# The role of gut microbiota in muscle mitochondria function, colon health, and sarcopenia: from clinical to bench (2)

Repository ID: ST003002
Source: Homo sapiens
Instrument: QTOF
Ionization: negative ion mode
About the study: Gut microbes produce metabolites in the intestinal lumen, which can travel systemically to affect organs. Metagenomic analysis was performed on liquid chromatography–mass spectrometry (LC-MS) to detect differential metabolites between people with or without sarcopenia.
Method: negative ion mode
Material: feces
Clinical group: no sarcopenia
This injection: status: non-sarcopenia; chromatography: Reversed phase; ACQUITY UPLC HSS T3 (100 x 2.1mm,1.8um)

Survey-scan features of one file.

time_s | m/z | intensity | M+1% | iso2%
41 | 145.098 | 2.4e3 | - | -
41 | 143.991 | 6.2e3 | - | -
41 | 61.989 | 2.5e3 | - | -
42 | 305.023 | 1.1e4 | 7 | -
42 | 223.020 | 8.9e3 | 6 | -
42 | 402.999 | 7.9e3 | 9 | 8
42 | 387.025 | 6.5e3 | 11 | -
42 | 485.002 | 4.3e3 | 11 | -
42 | 567.005 | 2.2e3 | - | -
42 | 469.028 | 1.9e3 | - | -
42 | 227.102 | 1.6e3 | - | -
42 | 141.017 | 1.5e5 | 3 | 1
42 | 59.015 | 1.6e4 | - | -
42 | 156.991 | 7.6e3 | - | -
42 | 320.997 | 6.2e3 | 7 | 6
42 | 418.973 | 4.1e3 | - | -
42 | 500.976 | 3.1e3 | - | -
42 | 582.979 | 2.2e3 | - | -
42 | 336.970 | 1.8e3 | - | -
42 | 238.994 | 1.6e3 | - | -
42 | 598.953 | 1.3e3 | - | -
42 | 516.949 | 1.3e3 | - | -
42 | 664.981 | 1.2e3 | - | -
42 | 434.947 | 1.1e3 | - | -
43 | 200.945 | 5.0e3 | - | -
43 | 298.922 | 2.9e3 | - | -
43 | 282.948 | 2.3e3 | - | -
43 | 380.924 | 1.3e3 | - | -
43 | 396.898 | 1.2e3 | - | -
43 | 96.961 | 1.0e5 | - | -
43 | 98.957 | 2.7e3 | - | -
43 | 216.919 | 2.5e3 | - | -
43 | 314.895 | 2.0e3 | - | -
43 | 178.963 | 1.6e3 | - | -
43 | 276.847 | 1.5e3 | - | -
44 | 201.025 | 7.3e3 | 17 | 13
44 | 79.958 | 4.3e3 | - | -
44 | 283.028 | 2.5e3 | - | -
44 | 365.030 | 1.2e3 | - | -
44 | 217.004 | 2.0e3 | - | -
45 | 92.929 | 1.3e4 | - | -
45 | 155.002 | 1.2e4 | - | -
45 | 132.031 | 1.2e4 | - | -
45 | 94.926 | 7.2e3 | - | -
45 | 193.035 | 4.4e3 | - | -
45 | 395.096 | 3.0e3 | - | -
45 | 359.118 | 2.4e3 | - | -
45 | 104.036 | 2.0e3 | - | -
45 | 146.046 | 2.5e4 | 4 | -
45 | 124.008 | 8.6e3 | - | -
45 | 102.056 | 5.7e3 | - | -
45 | 377.085 | 4.9e3 | - | -
45 | 215.033 | 4.8e3 | - | -
45 | 128.036 | 2.2e3 | - | -
45 | 145.062 | 2.1e3 | - | -
45 | 78.959 | 2.1e3 | - | -
45 | 204.004 | 1.8e3 | - | -
45 | 108.902 | 1.6e3 | - | -
45 | 167.013 | 1.5e3 | - | -
45 | 195.051 | 1.4e3 | - | -
45 | 110.900 | 1.4e3 | - | -
45 | 175.025 | 1.4e3 | - | -
45 | 225.987 | 1.3e3 | - | -
45 | 217.030 | 1.2e3 | - | -
45 | 379.083 | 1.2e3 | - | -
45 | 241.961 | 1.2e3 | - | -
46 | 120.064 | 8.7e3 | - | -
46 | 88.041 | 7.4e3 | - | -
46 | 168.028 | 3.4e3 | - | -
46 | 178.022 | 1.2e3 | - | -
46 | 116.973 | 6.9e3 | - | -
46 | 202.067 | 3.4e3 | - | -
46 | 118.969 | 2.2e3 | - | -
46 | 170.044 | 2.2e3 | - | -
46 | 184.002 | 1.3e3 | - | -
47 | 141.017 | 9.6e4 | 2 | 1
47 | 223.020 | 5.2e3 | - | -
47 | 402.999 | 3.6e3 | - | -
47 | 320.997 | 3.4e3 | - | -
47 | 418.973 | 2.9e3 | - | -
47 | 238.994 | 1.6e3 | - | -
47 | 485.002 | 1.6e3 | - | -
47 | 59.015 | 1.5e4 | 2 | -
47 | 156.991 | 8.4e3 | - | -
47 | 336.971 | 2.0e3 | - | -
48 | 198.075 | 1.6e4 | 6 | -
48 | 214.049 | 3.1e3 | - | -
48 | 184.059 | 1.5e3 | - | -
48 | 280.077 | 1.5e3 | - | -
48 | 112.052 | 1.9e4 | 4 | 18
48 | 255.132 | 2.0e3 | - | -
49 | 100.041 | 1.3e3 | - | -
49 | 152.083 | 1.3e3 | - | -
49 | 220.082 | 1.2e3 | - | -
49 | 202.072 | 1.5e4 | - | -
49 | 89.025 | 5.5e3 | - | -
49 | 139.051 | 5.3e3 | - | -
49 | 119.035 | 4.2e3 | - | -
49 | 101.025 | 3.9e3 | - | -
49 | 341.109 | 3.7e3 | 12 | -
49 | 159.078 | 2.8e3 | - | -
49 | 113.025 | 2.7e3 | - | -
49 | 173.094 | 2.7e3 | - | -
49 | 71.014 | 2.2e3 | - | -
49 | 118.051 | 2.2e3 | - | -
49 | 337.161 | 1.9e3 | - | -
49 | 266.125 | 1.4e3 | - | -
49 | 95.062 | 1.4e3 | - | -
49 | 165.077 | 1.4e3 | - | -
50 | 116.072 | 7.6e4 | 3 | -
50 | 146.046 | 1.1e4 | 5 | -
50 | 179.056 | 4.2e3 | - | -
50 | 132.030 | 4.2e3 | - | -
50 | 251.077 | 3.1e3 | - | -
50 | 131.035 | 1.4e3 | - | -
50 | 143.035 | 1.4e3 | - | -
50 | 172.062 | 1.3e3 | - | -
50 | 177.040 | 1.2e3 | - | -
50 | 323.098 | 1.3e4 | 12 | 4
50 | 174.041 | 6.7e3 | - | -
50 | 149.046 | 6.5e3 | 6 | -
50 | 377.085 | 3.0e3 | - | -
50 | 128.036 | 3.0e3 | - | -
50 | 105.019 | 2.9e3 | - | -
50 | 383.119 | 2.6e3 | 20 | -
50 | 440.176 | 2.5e3 | - | -
50 | 87.009 | 2.2e3 | - | -
50 | 203.068 | 2.2e3 | - | -
50 | 85.030 | 1.9e3 | - | -
50 | 130.051 | 1.8e3 | - | -
50 | 221.066 | 1.5e3 | - | -
50 | 233.066 | 1.4e3 | - | -
50 | 73.030 | 1.3e3 | - | -
50 | 485.150 | 1.3e3 | - | -
50 | 193.035 | 1.2e3 | - | -
50 | 187.108 | 1.2e3 | - | -
51 | 359.075 | 1.7e4 | 10 | 25
51 | 163.061 | 3.7e3 | - | -
51 | 161.045 | 3.5e3 | - | -
51 | 155.002 | 2.4e3 | - | -
51 | 521.127 | 2.0e3 | 22 | 36
51 | 287.053 | 1.9e3 | - | -
51 | 305.087 | 1.7e3 | - | -
51 | 339.093 | 1.5e3 | - | -
51 | 103.040 | 1.4e3 | - | -
51 | 191.056 | 1.2e3 | - | -
51 | 147.030 | 4.8e3 | - | -
51 | 386.094 | 4.1e3 | 14 | -
51 | 204.087 | 3.7e3 | - | -
51 | 341.064 | 3.1e3 | 15 | 34
51 | 243.062 | 2.2e3 | - | -
51 | 135.031 | 1.9e3 | - | -
51 | 133.051 | 1.8e3 | - | -
51 | 215.056 | 1.6e3 | - | -
51 | 129.020 | 1.5e3 | - | -
51 | 290.088 | 1.4e3 | - | -
51 | 160.062 | 1.3e3 | - | -
51 | 175.025 | 1.1e3 | - | -
52 | 188.056 | 3.2e3 | - | -
52 | 189.040 | 2.2e3 | - | -
52 | 437.090 | 1.6e3 | - | -
52 | 368.083 | 1.2e3 | - | -
52 | 260.023 | 3.9e3 | - | -
53 | 61.989 | 1.9e3 | - | -
53 | 180.067 | 1.5e3 | - | -
53 | 111.020 | 1.4e3 | - | -
53 | 201.025 | 1.2e3 | - | -
53 | 217.003 | 4.4e3 | - | -
53 | 219.978 | 1.3e3 | - | -
54 | 146.966 | 2.4e3 | - | -
54 | 181.995 | 1.3e3 | - | -
55 | 78.959 | 2.9e3 | - | -
55 | 194.928 | 1.4e3 | - | -
56 | 143.865 | 1.6e3 | - | -
56 | 141.868 | 2.2e3 | - | -
57 | 112.052 | 1.5e3 | - | -
57 | 160.842 | 2.3e3 | - | -
57 | 162.840 | 1.9e3 | - | -
57 | 197.808 | 1.7e3 | - | -
58 | 195.811 | 1.7e3 | - | -
59 | 130.088 | 3.2e3 | - | -
60 | 221.025 | 1.7e3 | - | -
60 | 139.051 | 1.3e3 | - | -
60 | 249.978 | 3.3e3 | - | -
60 | 152.083 | 1.3e3 | - | -
60 | 141.017 | 1.2e3 | - | -
61 | 189.957 | 3.0e3 | - | -
61 | 980.013 | 2.2e3 | - | -
61 | 179.014 | 1.5e3 | - | -
65 | 141.868 | 3.8e3 | - | -
65 | 219.849 | 2.2e3 | - | -
66 | 221.850 | 2.9e3 | - | -
66 | 143.865 | 2.7e3 | - | -
66 | 164.837 | 1.9e3 | - | -
66 | 125.874 | 1.7e3 | - | -
66 | 255.822 | 1.2e3 | - | -
66 | 127.871 | 1.2e3 | - | -
66 | 195.811 | 1.2e4 | - | -
66 | 197.808 | 1.2e4 | - | -
66 | 160.842 | 9.1e3 | - | -
